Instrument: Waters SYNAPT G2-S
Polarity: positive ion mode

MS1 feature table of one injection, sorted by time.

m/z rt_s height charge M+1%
386.117 1344 3.7e2 - -
688.174 1344 3.6e2 - -
529.507 1344 3.1e2 - -
803.235 1344 2.5e2 - -
247.034 1345 2.7e2 - -
327.376 1345 2.6e2 - -
391.200 1345 2.3e2 - -
275.101 1346 2.8e2 - -
332.978 1346 2.7e2 - -
336.147 1346 2.4e2 - -
176.874 1347 4.7e2 - -
154.083 1347 3.8e2 - -
403.092 1347 2.9e2 - -
155.068 1347 2.6e2 - -
326.957 1347 2.3e2 - -
341.009 1348 3.9e2 - -
373.179 1348 2.3e2 - -
783.130 1349 4.1e2 - -
763.196 1349 3.0e2 - -
635.400 1349 2.7e2 - -
242.280 1349 2.5e2 - -
571.591 1350 3.1e2 - -
208.093 1350 2.5e2 - -
725.504 1351 2.7e2 - -
365.146 1351 2.6e2 - -
332.354 1351 2.5e2 - -
430.433 1351 2.4e2 - -
332.932 1352 2.9e2 - -
538.148 1352 2.4e2 - -
269.017 1353 4.3e2 - -
614.174 1356 4.2e2 - -
403.407 1356 3.0e2 - -
591.376 1357 3.8e2 - -
315.081 1357 2.9e2 - -
280.113 1357 2.5e2 - -
783.132 1358 3.1e2 - -
703.526 1358 3.0e2 - -
764.206 1358 2.7e2 - -
351.108 1359 2.5e2 - -
144.925 1359 2.4e2 - -
618.337 1361 2.8e2 - -
278.099 1361 2.3e2 - -
194.075 1362 3.2e2 - -
375.207 1362 2.8e2 - -
430.083 1362 2.8e2 - -
472.444 1362 2.7e2 - -
275.044 1362 2.3e2 - -
416.029 1363 2.9e2 - -
615.392 1363 2.6e2 - -
814.585 1363 2.4e2 - -
166.082 1363 2.3e2 - -
170.126 1364 3.4e2 - -
277.100 1364 2.4e2 - -
346.066 1365 2.8e2 - -
468.381 1365 2.5e2 - -
361.064 1365 2.3e2 - -
474.458 1366 4.1e2 - -
359.114 1366 3.9e2 - -
637.293 1366 3.0e2 1 50
453.201 1366 2.5e2 - -
312.153 1367 3.9e2 - -
230.136 1367 2.8e2 - -
363.304 1367 2.4e2 - -
530.521 1368 5.4e2 1 48
403.092 1368 3.2e2 - -
837.213 1368 3.0e2 - -
430.433 1368 2.6e2 - -
217.101 1369 4.0e2 - -
504.098 1369 3.3e2 - -
240.229 1371 4.9e2 - -
688.178 1371 4.0e2 - -
489.046 1371 2.6e2 - -
283.084 1371 2.4e2 - -
552.626 1372 3.7e2 - -
688.200 1372 3.6e2 - -
376.351 1372 3.2e2 - -
726.218 1372 2.8e2 - -
838.220 1372 2.5e2 - -
708.110 1373 3.3e2 - -
185.077 1373 3.2e2 - -
407.180 1373 2.8e2 - -
523.596 1373 2.5e2 - -
600.457 1373 2.4e2 - -
614.169 1374 5.1e2 - -
651.553 1374 3.3e2 - -
691.593 1375 2.7e2 - -
139.121 1375 2.5e2 - -
658.500 1375 2.5e2 - -
667.578 1375 2.3e2 - -
423.155 1376 4.0e2 - -
803.234 1376 3.5e2 - -
327.375 1376 3.1e2 - -
326.960 1376 2.8e2 - -
472.441 1376 2.7e2 - -
570.449 1376 2.6e2 - -
167.151 1376 2.2e2 - -
422.464 1378 4.6e2 - -
374.371 1378 3.4e2 - -
155.068 1378 2.6e2 - -
356.062 1379 3.6e2 - -
440.169 1379 3.5e2 - -
764.206 1379 3.3e2 - -
315.084 1379 2.9e2 - -
570.581 1379 2.8e2 - -
288.083 1379 2.8e2 - -
666.584 1379 2.7e2 - -
424.192 1380 2.8e2 - -
681.482 1380 2.4e2 - -
503.097 1381 4.9e2 - -
522.591 1381 3.8e2 - -
332.931 1381 2.5e2 - -
792.657 1381 2.4e2 - -
631.100 1381 2.3e2 1 64
389.087 1381 2.3e2 - -
639.265 1383 2.5e2 - -
837.221 1384 4.8e2 - -
502.484 1385 2.8e2 - -
681.558 1385 2.8e2 - -
403.402 1385 2.7e2 - -
523.590 1385 2.4e2 - -
289.066 1385 2.3e2 - -
139.986 1385 2.3e2 - -
247.036 1386 3.7e2 - -
148.995 1386 3.1e2 - -
801.244 1387 5.2e2 1 63
295.123 1387 4.0e2 - -
500.474 1387 3.8e2 - -
403.104 1387 2.4e2 - -
240.227 1387 2.2e2 - -
334.133 1388 3.5e2 - -
538.160 1388 3.2e2 - -
531.523 1388 2.3e2 - -
365.150 1388 2.2e2 - -
688.199 1390 2.8e2 - -
342.013 1391 3.6e2 - -
529.506 1391 3.3e2 - -
304.055 1392 3.9e2 - -
154.084 1392 3.4e2 - -
266.997 1392 3.3e2 - -
283.086 1392 2.2e2 - -
710.191 1393 2.8e2 - -
330.093 1393 2.6e2 - -
792.664 1393 2.5e2 - -
389.087 1393 2.2e2 - -
368.419 1395 3.8e2 - -
708.110 1395 2.7e2 - -
282.047 1396 3.4e2 - -
253.045 1397 4.4e2 - -
403.096 1397 3.9e2 - -
312.356 1397 3.3e2 - -
226.176 1398 5.3e2 - -
530.522 1398 5.0e2 - -
468.381 1398 2.3e2 - -
691.586 1399 4.8e2 - -
375.210 1399 3.9e2 - -
315.081 1400 3.4e2 - -
783.129 1400 2.8e2 - -
639.266 1400 2.2e2 - -
144.100 1401 4.2e2 - -
689.186 1401 3.8e2 - -
703.525 1401 3.1e2 - -
460.477 1403 2.7e2 - -
703.532 1403 2.3e2 - -
707.578 1404 4.4e2 1 39
386.120 1404 2.8e2 - -
519.131 1404 2.7e2 - -
289.069 1404 2.2e2 - -
366.408 1405 2.5e2 - -
522.586 1407 5.3e2 - -
242.280 1408 3.2e2 - -
357.061 1408 2.8e2 - -
283.083 1408 2.3e2 - -
556.432 1409 3.4e2 - -
312.359 1409 3.2e2 - -
424.197 1409 2.5e2 - -
321.126 1409 2.4e2 - -
472.438 1410 3.8e2 - -
429.230 1410 3.1e2 - -
837.219 1411 3.6e2 - -
519.131 1411 2.6e2 - -
302.100 1411 2.4e2 - -
531.524 1411 2.4e2 - -
360.331 1411 2.3e2 - -
782.137 1412 5.0e2 - -
708.118 1412 3.7e2 - -
803.236 1413 3.1e2 - -
424.191 1413 2.7e2 - -
539.153 1413 2.7e2 - -
178.131 1413 2.6e2 - -
326.958 1414 2.7e2 - -
332.349 1415 3.7e2 - -
207.029 1416 3.1e2 - -
512.404 1416 2.2e2 - -
763.207 1417 3.8e2 - -
474.463 1417 2.7e2 - -
725.509 1417 2.6e2 - -
172.091 1417 2.5e2 - -
217.100 1418 4.4e2 - -
180.099 1418 3.1e2 - -
783.131 1418 2.8e2 - -
621.384 1418 2.2e2 - -
208.093 1419 2.4e2 - -
129.100 1419 2.3e2 - -
266.998 1419 2.3e2 - -
376.350 1421 4.7e2 - -
289.067 1421 3.4e2 - -
346.123 1421 3.4e2 - -
336.146 1421 2.7e2 - -
494.192 1421 2.4e2 - -
489.311 1421 2.4e2 - -
751.224 1421 2.3e2 - -
402.399 1422 4.1e2 - -
209.168 1422 4.0e2 - -
240.228 1422 3.9e2 - -
407.177 1422 3.2e2 - -
408.356 1422 3.0e2 - -
253.222 1422 2.7e2 - -
519.129 1423 2.6e2 - -
124.963 1423 2.5e2 - -
376.095 1423 2.2e2 - -
304.056 1424 4.4e2 - -
544.161 1424 3.4e2 - -
185.078 1424 3.1e2 - -
278.096 1424 2.6e2 - -
288.082 1425 4.2e2 - -
691.589 1425 3.9e2 - -
360.082 1425 3.4e2 - -
373.114 1425 2.9e2 - -
282.046 1425 2.8e2 - -
703.522 1425 2.7e2 - -
310.196 1425 2.6e2 - -
651.555 1425 2.5e2 - -
295.125 1426 3.7e2 - -
305.040 1426 3.7e2 - -
289.064 1426 3.0e2 - -
523.592 1426 2.6e2 - -
310.163 1426 2.5e2 - -
504.100 1426 2.4e2 - -
387.130 1426 2.3e2 - -
614.171 1427 5.0e2 - -
376.092 1427 3.1e2 - -
615.392 1427 2.6e2 - -
637.292 1427 2.5e2 - -
632.103 1427 2.4e2 - -
503.325 1427 2.4e2 - -
403.405 1427 2.4e2 - -
169.964 1428 5.3e2 - -
164.968 1428 3.6e2 - -
315.081 1428 3.6e2 - -
473.125 1428 3.6e2 - -
287.087 1428 2.9e2 - -
363.366 1429 5.0e2 - -
334.130 1429 4.8e2 - -
542.555 1429 4.4e2 1 39
446.126 1429 3.6e2 - -
725.505 1429 3.0e2 - -
174.087 1429 2.5e2 - -
570.581 1430 4.5e2 - -
356.063 1430 4.3e2 - -
631.103 1430 3.9e2 - -
278.098 1430 3.1e2 - -
391.202 1430 3.1e2 - -
394.434 1430 3.0e2 - -
214.249 1430 2.9e2 - -
783.136 1430 2.4e2 - -
366.405 1431 4.3e2 - -
707.578 1431 3.9e2 - -
708.115 1431 3.7e2 - -
253.224 1431 3.2e2 - -
416.029 1431 3.2e2 - -
764.203 1431 3.0e2 - -
417.028 1431 2.9e2 - -
792.656 1431 2.9e2 - -
430.433 1431 2.5e2 - -
386.117 1432 5.3e2 - -
403.096 1432 4.2e2 - -
155.068 1432 3.2e2 - -
365.150 1432 2.9e2 - -
689.182 1432 2.8e2 - -
726.216 1432 2.7e2 - -
389.088 1432 2.6e2 - -
312.150 1433 5.1e2 - -
327.375 1433 3.9e2 - -
614.165 1433 2.9e2 - -
687.548 1433 2.4e2 - -
209.149 1434 4.5e2 - -
275.101 1434 3.8e2 - -
403.103 1434 3.2e2 - -
359.118 1435 5.5e2 - -
221.080 1435 2.5e2 - -
330.092 1435 2.5e2 - -
400.978 1435 2.3e2 - -
782.139 1437 4.4e2 - -
681.569 1437 4.2e2 - -
294.167 1437 2.7e2 - -
533.334 1437 2.4e2 - -
209.151 1438 3.2e2 - -
708.123 1438 3.0e2 - -
472.449 1438 2.5e2 - -
802.238 1439 4.8e2 - -
283.044 1440 2.7e2 - -
681.481 1441 2.3e2 2 68
360.080 1442 2.3e2 - -
334.131 1443 3.6e2 - -
284.990 1443 2.9e2 - -
180.099 1443 2.8e2 - -
664.443 1443 2.4e2 - -
408.354 1444 2.6e2 - -
336.147 1444 2.6e2 - -
692.587 1444 2.5e2 - -
780.145 1446 4.6e2 - -
472.442 1446 4.2e2 - -
529.509 1446 3.6e2 - -
682.567 1446 3.5e2 - -
593.432 1447 2.3e2 - -
356.066 1448 3.8e2 - -
282.089 1448 2.9e2 - -
539.154 1448 2.8e2 - -
707.577 1448 2.8e2 - -
282.047 1448 2.6e2 - -
312.356 1449 3.0e2 - -
489.045 1449 2.3e2 - -
155.069 1449 2.3e2 - -
570.580 1450 3.8e2 - -
303.060 1450 2.5e2 - -
386.118 1450 2.5e2 - -
420.234 1450 2.5e2 - -
409.174 1450 2.4e2 - -
658.504 1450 2.3e2 - -
357.062 1451 2.5e2 - -
304.054 1453 3.7e2 - -
144.925 1453 2.6e2 - -
571.418 1453 2.6e2 - -
783.132 1454 3.1e2 - -
261.128 1454 2.5e2 - -
703.526 1454 2.4e2 - -
313.154 1454 2.3e2 - -
371.058 1454 2.2e2 - -
430.156 1455 2.6e2 - -
376.095 1455 2.5e2 - -
705.598 1456 2.9e2 - -
368.419 1456 2.9e2 - -
666.582 1456 2.7e2 - -
373.180 1456 2.4e2 - -
531.522 1457 2.5e2 - -
488.500 1459 5.0e2 - -
519.129 1459 2.4e2 - -
195.182 1459 2.2e2 - -
346.340 1460 2.7e2 - -
277.102 1460 2.5e2 - -
360.328 1460 2.4e2 - -
689.193 1462 2.5e2 - -
403.099 1463 3.7e2 - -
637.293 1463 2.9e2 - -
446.124 1463 2.6e2 - -
726.213 1463 2.6e2 - -
183.190 1464 2.3e2 - -
658.501 1465 3.2e2 - -
494.191 1465 2.4e2 - -
780.148 1466 3.3e2 - -
288.078 1466 3.1e2 - -
376.350 1467 3.7e2 - -
681.570 1467 3.5e2 - -
306.303 1467 2.4e2 - -
312.150 1469 5.2e2 - -
373.181 1469 2.7e2 - -
368.420 1469 2.4e2 - -
803.231 1470 3.5e2 - -
374.371 1470 2.2e2 - -
503.101 1471 3.6e2 - -
631.102 1472 3.5e2 - -
472.442 1472 3.1e2 - -
783.142 1472 2.7e2 - -
533.332 1473 2.4e2 - -
763.212 1474 3.3e2 - -
530.525 1474 3.1e2 - -
209.169 1474 2.5e2 - -
332.960 1474 2.3e2 - -
261.126 1474 2.2e2 - -
529.509 1474 2.2e2 - -
519.131 1475 2.2e2 - -
516.525 1476 3.3e2 - -
681.483 1477 2.4e2 - -
247.163 1478 2.5e2 - -
530.519 1479 5.5e2 - -
333.052 1480 2.8e2 - -
164.969 1481 2.8e2 - -
403.409 1482 2.3e2 - -
422.464 1483 5.4e2 1 38
651.551 1486 2.3e2 - -
174.088 1487 2.3e2 - -
489.309 1487 2.3e2 - -
415.031 1488 4.5e2 - -
221.083 1490 2.4e2 - -
111.090 1491 4.8e2 - -
284.991 1492 3.6e2 - -
503.097 1493 3.5e2 - -
614.174 1496 4.1e2 - -
